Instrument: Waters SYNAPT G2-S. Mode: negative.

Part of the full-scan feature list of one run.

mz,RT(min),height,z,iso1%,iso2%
420.844,0.43,1.6e2,-,-,-
326.903,0.51,1.5e2,-,-,-
349.070,0.85,1.8e3,-,-,-
141.019,0.85,1.6e3,-,-,-
250.011,0.85,1.1e3,-,-,-
189.004,0.85,1.0e3,-,-,-
251.078,0.85,4.6e2,-,-,-
224.971,0.91,1.9e3,-,-,-
202.072,0.91,1.6e3,-,-,-
339.091,0.91,9.6e2,-,-,-
468.872,0.99,1.4e3,-,-,-
293.934,0.99,1.2e3,-,-,-
292.958,0.99,8.5e2,-,-,-
382.031,0.99,8.3e2,-,-,-
168.891,0.99,4.6e2,-,-,-
363.880,1.04,1.9e3,-,-,-
354.932,1.04,1.8e3,-,-,-
151.026,1.04,1.8e3,-,-,-
213.001,1.04,1.1e3,-,-,-
199.941,1.04,9.4e2,-,-,-
370.907,1.04,7.2e2,-,-,-
289.936,1.04,6.7e2,-,-,-
173.093,1.10,1.2e3,-,-,-
280.989,1.10,1.1e3,-,-,-
248.969,1.10,8.1e2,-,-,-
296.960,1.10,4.0e2,-,-,-
258.991,1.10,2.4e2,-,-,-
188.057,1.18,1.5e3,-,-,-
291.017,1.18,1.1e3,-,-,-
303.054,1.18,7.6e2,-,-,-
485.083,1.18,5.1e2,-,-,-
180.913,1.18,3.4e2,-,-,-
245.114,1.24,1.5e3,-,-,-
243.992,1.24,1.0e3,-,-,-
173.082,1.24,9.4e2,-,-,-
245.093,1.24,6.1e2,-,-,-
269.023,1.24,6.1e2,-,-,-
172.061,1.24,5.8e2,-,-,-
183.052,1.32,2.0e3,-,-,-
140.047,1.32,1.5e3,-,-,-
382.099,1.32,1.5e3,-,-,-
365.048,1.32,1.4e3,-,-,-
418.109,1.32,1.4e3,-,-,-
267.096,1.32,1.2e3,-,-,-
257.078,1.32,1.2e3,-,-,-
296.929,1.32,7.9e2,-,-,-
169.013,1.32,5.2e2,-,-,-
229.119,1.38,1.0e3,-,-,-
289.056,1.38,9.8e2,-,-,-
109.030,1.38,9.0e2,-,-,-
190.012,1.38,8.4e2,-,-,-
323.038,1.38,8.2e2,-,-,-
249.062,1.38,6.5e2,-,-,-
186.930,1.38,4.5e2,-,-,-
200.057,1.38,4.2e2,-,-,-
116.929,1.38,3.7e2,-,-,-
173.045,1.38,3.6e2,-,-,-
259.129,1.38,3.4e2,-,-,-
377.105,1.38,2.1e2,-,-,-
444.022,1.45,1.6e3,-,-,-
216.033,1.45,1.5e3,-,-,-
146.024,1.45,1.1e3,-,-,-
174.956,1.45,7.4e2,-,-,-
101.025,1.45,6.7e2,-,-,-
145.931,1.45,4.4e2,-,-,-
259.083,1.45,4.3e2,-,-,-
344.074,1.45,3.6e2,-,-,-
347.061,1.45,3.3e2,-,-,-
373.112,1.45,2.9e2,-,-,-
131.036,1.45,2.2e2,-,-,-
163.062,1.51,1.3e3,-,-,-
423.075,1.51,8.5e2,-,-,-
103.041,1.51,7.8e2,-,-,-
445.092,1.51,7.1e2,-,-,-
317.051,1.57,1.1e3,-,-,-
198.076,1.57,9.3e2,-,-,-
135.031,1.57,8.9e2,-,-,-
378.080,1.57,8.5e2,-,-,-
260.003,1.57,5.6e2,-,-,-
262.003,1.57,4.6e2,-,-,-
130.967,1.57,2.2e2,-,-,-
608.089,1.65,1.3e3,-,-,-
602.967,1.65,8.5e2,-,-,-
164.071,1.65,6.8e2,-,-,-
171.029,1.65,4.8e2,-,-,-
276.054,1.65,4.5e2,-,-,-
471.998,1.71,1.6e3,-,-,-
203.998,1.71,1.5e3,-,-,-
313.964,1.71,5.9e2,-,-,-
246.044,1.71,4.2e2,-,-,-
213.088,1.71,4.0e2,-,-,-
129.019,1.79,2.0e3,-,-,-
111.045,1.79,1.7e3,-,-,-
141.019,1.79,1.2e3,-,-,-
217.071,1.79,3.3e2,-,-,-
254.981,1.93,1.8e3,-,-,-
499.992,1.93,1.5e3,-,-,-
218.013,1.93,1.5e3,-,-,-
307.049,1.93,1.4e3,-,-,-
315.073,1.93,1.4e3,-,-,-
259.988,1.93,7.0e2,-,-,-
279.018,1.93,6.6e2,-,-,-
146.025,1.99,1.9e3,-,-,-
341.051,1.99,1.8e3,-,-,-
448.054,1.99,1.6e3,-,-,-
288.054,1.99,1.5e3,-,-,-
274.986,2.05,2.0e3,-,-,-
164.035,2.05,1.9e3,-,-,-
195.030,2.05,1.7e3,-,-,-
366.083,2.05,1.7e3,-,-,-
545.058,2.05,1.4e3,-,-,-
300.053,2.05,1.3e3,-,-,-
234.992,2.05,1.3e3,-,-,-
229.072,2.05,8.6e2,-,-,-
431.119,2.05,8.4e2,-,-,-
145.050,2.13,2.0e3,-,-,-
391.122,2.13,1.8e3,-,-,-
309.118,2.13,1.4e3,-,-,-
333.028,2.13,1.1e3,-,-,-
321.028,2.13,9.9e2,-,-,-
183.066,2.13,7.4e2,-,-,-
350.128,2.19,1.6e3,-,-,-
397.076,2.19,1.3e3,-,-,-
391.064,2.27,1.9e3,-,-,-
297.005,2.33,2.0e3,-,-,-
405.049,2.33,1.6e3,-,-,-
409.153,2.33,1.3e3,-,-,-
320.118,2.41,1.4e3,-,-,-
400.097,2.41,1.1e3,-,-,-
341.033,2.41,1.1e3,-,-,-
331.012,2.47,1.8e3,-,-,-
251.057,2.47,1.8e3,-,-,-
303.054,2.47,1.7e3,-,-,-
332.116,2.47,9.4e2,-,-,-
301.071,2.47,7.0e2,-,-,-
419.155,2.53,1.4e3,-,-,-
257.103,2.53,1.2e3,-,-,-
171.066,2.53,9.8e2,-,-,-
151.077,2.53,9.2e2,-,-,-
281.102,2.61,1.9e3,-,-,-
409.113,2.61,1.3e3,-,-,-
330.101,2.61,1.1e3,-,-,-
273.044,2.67,2.0e3,-,-,-
411.128,2.67,1.8e3,-,-,-
369.118,2.67,1.1e3,-,-,-
308.116,2.75,1.9e3,-,-,-
389.181,2.75,1.4e3,-,-,-
421.170,2.75,1.3e3,-,-,-
316.963,2.95,1.7e3,-,-,-
306.956,2.95,9.3e2,-,-,-
569.128,3.01,8.6e2,-,-,-
381.080,3.09,1.6e3,-,-,-
421.113,3.09,1.4e3,-,-,-
153.056,3.09,8.9e2,-,-,-
227.090,3.09,5.9e2,-,-,-
426.183,3.09,4.4e2,-,-,-
331.121,3.14,1.7e3,-,-,-
469.129,3.14,1.3e3,-,-,-
309.131,3.14,1.3e3,-,-,-
353.087,3.14,1.1e3,-,-,-
423.126,3.14,9.7e2,-,-,-
179.035,3.14,9.6e2,-,-,-
465.100,3.14,7.9e2,-,-,-
213.113,3.14,6.1e2,-,-,-
261.077,3.22,1.6e3,-,-,-
443.155,3.22,1.6e3,-,-,-
371.133,3.22,1.4e3,-,-,-
461.105,3.22,1.4e3,-,-,-
411.127,3.22,1.3e3,-,-,-
469.167,3.22,1.3e3,-,-,-
315.053,3.22,1.2e3,-,-,-
311.021,3.22,9.7e2,-,-,-
419.192,3.22,6.8e2,-,-,-
461.200,3.22,5.4e2,-,-,-
405.118,3.28,1.9e3,-,-,-
425.105,3.28,1.5e3,-,-,-
399.147,3.28,1.5e3,-,-,-
289.165,3.28,1.4e3,-,-,-
445.170,3.28,1.3e3,-,-,-
281.103,3.28,1.3e3,-,-,-
134.061,3.28,1.2e3,-,-,-
333.135,3.28,1.2e3,-,-,-
457.074,3.28,1.0e3,-,-,-
490.141,3.28,1.0e3,-,-,-
443.190,3.28,9.5e2,-,-,-
209.046,3.28,7.5e2,-,-,-
165.041,3.28,7.1e2,-,-,-
279.086,3.28,5.0e2,-,-,-
451.122,3.36,1.9e3,-,-,-
313.165,3.36,1.9e3,-,-,-
271.154,3.36,1.8e3,-,-,-
325.037,3.36,1.6e3,-,-,-
269.101,3.36,1.3e3,-,-,-
186.113,3.36,8.9e2,-,-,-
335.146,3.36,8.4e2,-,-,-
223.097,3.36,8.1e2,-,-,-
331.088,3.36,7.9e2,-,-,-
235.061,3.36,7.2e2,-,-,-
417.174,3.36,7.2e2,-,-,-
215.071,3.36,4.3e2,-,-,-
185.118,3.42,1.9e3,-,-,-
251.091,3.42,1.7e3,-,-,-
307.116,3.42,1.2e3,-,-,-
167.071,3.42,8.3e2,-,-,-
215.129,3.42,7.9e2,-,-,-
283.153,3.42,6.1e2,-,-,-
407.131,3.42,4.4e2,-,-,-
242.943,3.42,3.9e2,-,-,-
329.160,3.42,3.6e2,-,-,-
411.092,3.48,8.6e2,-,-,-
483.149,3.48,5.6e2,-,-,-
287.055,3.48,5.3e2,-,-,-
267.086,3.48,5.1e2,-,-,-
275.092,3.48,3.8e2,-,-,-
283.118,3.56,1.4e3,-,-,-
209.082,3.56,1.2e3,-,-,-
366.064,3.56,6.3e2,-,-,-
475.123,3.56,5.9e2,-,-,-
392.179,3.56,5.3e2,-,-,-
191.071,3.62,2.0e3,-,-,-
217.049,3.62,1.7e3,-,-,-
429.046,3.62,1.7e3,-,-,-
258.134,3.62,1.6e3,-,-,-
269.139,3.62,1.5e3,-,-,-
147.045,3.62,1.3e3,-,-,-
131.037,3.62,1.2e3,-,-,-
318.137,3.62,1.2e3,-,-,-
297.007,3.62,9.1e2,-,-,-
162.023,3.62,8.4e2,-,-,-
407.191,3.62,8.2e2,-,-,-
379.103,3.62,7.7e2,-,-,-
447.183,3.62,7.0e2,-,-,-
459.186,3.62,4.3e2,-,-,-
301.038,3.70,2.0e3,-,-,-
285.171,3.70,1.9e3,-,-,-
245.139,3.70,1.9e3,-,-,-
394.096,3.70,1.5e3,-,-,-
407.097,3.70,1.1e3,-,-,-
327.053,3.70,8.7e2,-,-,-
188.987,3.70,4.0e2,-,-,-
455.189,3.75,1.9e3,-,-,-
203.071,3.75,1.6e3,-,-,-
405.175,3.83,2.0e3,-,-,-
333.047,3.83,1.8e3,-,-,-
253.107,3.83,1.6e3,-,-,-
373.095,3.83,1.4e3,-,-,-
400.168,3.83,1.2e3,-,-,-
403.101,3.83,1.2e3,-,-,-
205.088,3.83,1.1e3,-,-,-
515.210,3.83,9.0e2,-,-,-
313.002,3.83,7.3e2,-,-,-
467.154,3.83,7.0e2,-,-,-
377.085,3.83,6.9e2,-,-,-
360.147,3.83,4.0e2,-,-,-
239.129,3.89,1.8e3,-,-,-
445.181,3.89,1.3e3,-,-,-
247.028,3.89,1.1e3,-,-,-
291.087,3.89,1.0e3,-,-,-
305.101,3.89,1.0e3,-,-,-
114.028,3.89,7.8e2,-,-,-
467.117,3.89,5.2e2,-,-,-
306.134,3.89,3.5e2,-,-,-
493.132,3.89,2.9e2,-,-,-
149.061,3.95,1.8e3,-,-,-
399.129,3.95,1.7e3,-,-,-
201.023,3.95,1.6e3,-,-,-
295.027,3.95,1.6e3,-,-,-
289.165,3.95,1.6e3,-,-,-
331.079,3.95,1.3e3,-,-,-
335.136,3.95,1.2e3,-,-,-
311.149,3.95,1.0e3,-,-,-
293.102,3.95,7.2e2,-,-,-
407.137,3.95,5.5e2,-,-,-
446.209,3.95,5.2e2,-,-,-
319.080,3.95,4.5e2,-,-,-
316.948,3.95,3.4e2,-,-,-
475.117,3.95,3.4e2,-,-,-
389.218,4.03,1.8e3,-,-,-
495.110,4.03,1.6e3,-,-,-
499.214,4.03,1.6e3,-,-,-
271.061,4.03,1.4e3,-,-,-
403.197,4.03,6.8e2,-,-,-
461.107,4.03,3.6e2,-,-,-
137.025,4.03,3.5e2,-,-,-
423.201,4.09,1.8e3,-,-,-
479.116,4.09,1.6e3,-,-,-
389.181,4.09,1.2e3,-,-,-
355.140,4.09,1.0e3,-,-,-
316.122,4.09,8.6e2,-,-,-
179.108,4.09,4.2e2,-,-,-
249.113,4.09,3.8e2,-,-,-
163.040,4.09,3.5e2,-,-,-
291.124,4.09,3.2e2,-,-,-
299.022,4.17,1.4e3,-,-,-
337.038,4.17,5.6e2,-,-,-
329.159,4.17,4.5e2,-,-,-
348.148,4.17,4.5e2,-,-,-
179.072,4.23,1.7e3,-,-,-
273.134,4.23,1.4e3,-,-,-
413.218,4.23,1.4e3,-,-,-
465.140,4.23,1.3e3,-,-,-
249.077,4.23,9.6e2,-,-,-
343.103,4.23,7.6e2,-,-,-
317.102,4.23,4.9e2,-,-,-
463.123,4.23,2.4e2,-,-,-
445.206,4.30,1.7e3,-,-,-
469.167,4.30,1.7e3,-,-,-
353.033,4.30,1.3e3,-,-,-
441.146,4.30,1.3e3,-,-,-
287.022,4.30,1.0e3,-,-,-
533.166,4.30,7.7e2,-,-,-
473.104,4.30,6.3e2,-,-,-
111.009,4.30,3.9e2,-,-,-
432.197,4.30,3.2e2,-,-,-
419.192,4.30,2.6e2,-,-,-
309.133,4.36,1.8e3,-,-,-
539.248,4.36,1.1e3,1,46,-
318.138,4.36,1.0e3,-,-,-
315.145,4.36,7.8e2,-,-,-
393.064,4.36,5.0e2,-,-,-
213.113,4.36,4.7e2,-,-,-
360.146,4.36,4.5e2,-,-,-
263.104,4.36,3.8e2,-,-,-
321.155,4.42,1.6e3,-,-,-
471.184,4.42,1.5e3,-,-,-
367.082,4.42,1.4e3,-,-,-
353.087,4.42,1.2e3,-,-,-
329.103,4.42,9.5e2,-,-,-
541.263,4.42,8.5e2,-,-,-
403.157,4.42,7.5e2,-,-,-
323.022,4.42,3.8e2,-,-,-
400.131,4.42,3.5e2,-,-,-
219.064,4.50,2.0e3,-,-,-
455.188,4.50,1.8e3,-,-,-
235.061,4.50,1.0e3,-,-,-
399.165,4.50,3.7e2,-,-,-
368.079,4.56,1.7e3,-,-,-
225.113,4.56,1.5e3,-,-,-
320.153,4.56,9.3e2,-,-,-
287.092,4.56,3.8e2,-,-,-
199.134,4.56,3.6e2,-,-,-
375.165,4.64,1.9e3,-,-,-
277.165,4.64,1.4e3,-,-,-
491.212,4.64,9.0e2,-,-,-
157.014,4.64,6.7e2,-,-,-
287.057,4.64,5.4e2,-,-,-
443.130,4.70,1.4e3,-,-,-
285.080,4.70,1.1e3,-,-,-
129.019,4.70,4.6e2,-,-,-
185.119,4.78,1.8e3,-,-,-
297.043,4.78,1.3e3,-,-,-
257.139,4.78,3.5e2,-,-,-
313.037,4.84,1.8e3,-,-,-
341.032,4.84,1.1e3,-,-,-
433.108,4.84,9.0e2,-,-,-
259.181,4.84,4.8e2,-,-,-
365.194,4.84,3.0e2,-,-,-
201.113,4.89,1.9e3,-,-,-
403.112,4.97,1.9e3,-,-,-
199.097,4.97,1.9e3,-,-,-
393.237,4.97,1.6e3,-,-,-
494.053,4.97,1.5e3,-,-,-
617.101,4.97,1.2e3,-,-,-
405.114,4.97,7.2e2,-,-,-
435.128,4.97,6.9e2,-,-,-
257.175,4.97,6.3e2,-,-,-
685.089,4.97,3.8e2,-,-,-
451.156,4.97,3.8e2,-,-,-
455.094,4.97,3.3e2,-,-,-
447.206,4.97,2.9e2,-,-,-
183.102,5.03,1.5e3,-,-,-
475.232,5.03,1.0e3,-,-,-
181.087,5.03,5.2e2,-,-,-
295.117,5.03,3.8e2,-,-,-
473.145,5.03,3.6e2,-,-,-
371.134,5.03,3.4e2,-,-,-
465.140,5.03,2.9e2,-,-,-
341.197,5.03,2.7e2,-,-,-
239.903,5.11,1.4e3,-,-,-
130.966,5.11,1.2e3,-,-,-
381.117,5.11,1.2e3,-,-,-
146.961,5.11,7.2e2,-,-,-
269.100,5.11,7.0e2,-,-,-
247.027,5.11,3.1e2,-,-,-
166.087,5.11,2.5e2,-,-,-
347.207,5.17,2.0e3,-,-,-
274.111,5.17,1.7e3,-,-,-
447.183,5.17,1.6e3,-,-,-
149.061,5.17,7.4e2,-,-,-
437.143,5.17,3.1e2,-,-,-
343.174,5.17,2.6e2,-,-,-
305.100,5.17,1.6e2,-,-,-
447.186,5.25,7.3e2,-,-,-
321.181,5.25,5.3e2,-,-,-
232.059,5.25,3.8e2,-,-,-
387.201,5.30,1.8e3,-,-,-
331.116,5.30,1.1e3,-,-,-
239.091,5.30,7.3e2,-,-,-
567.072,5.30,6.4e2,-,-,-
277.107,5.30,5.0e2,-,-,-
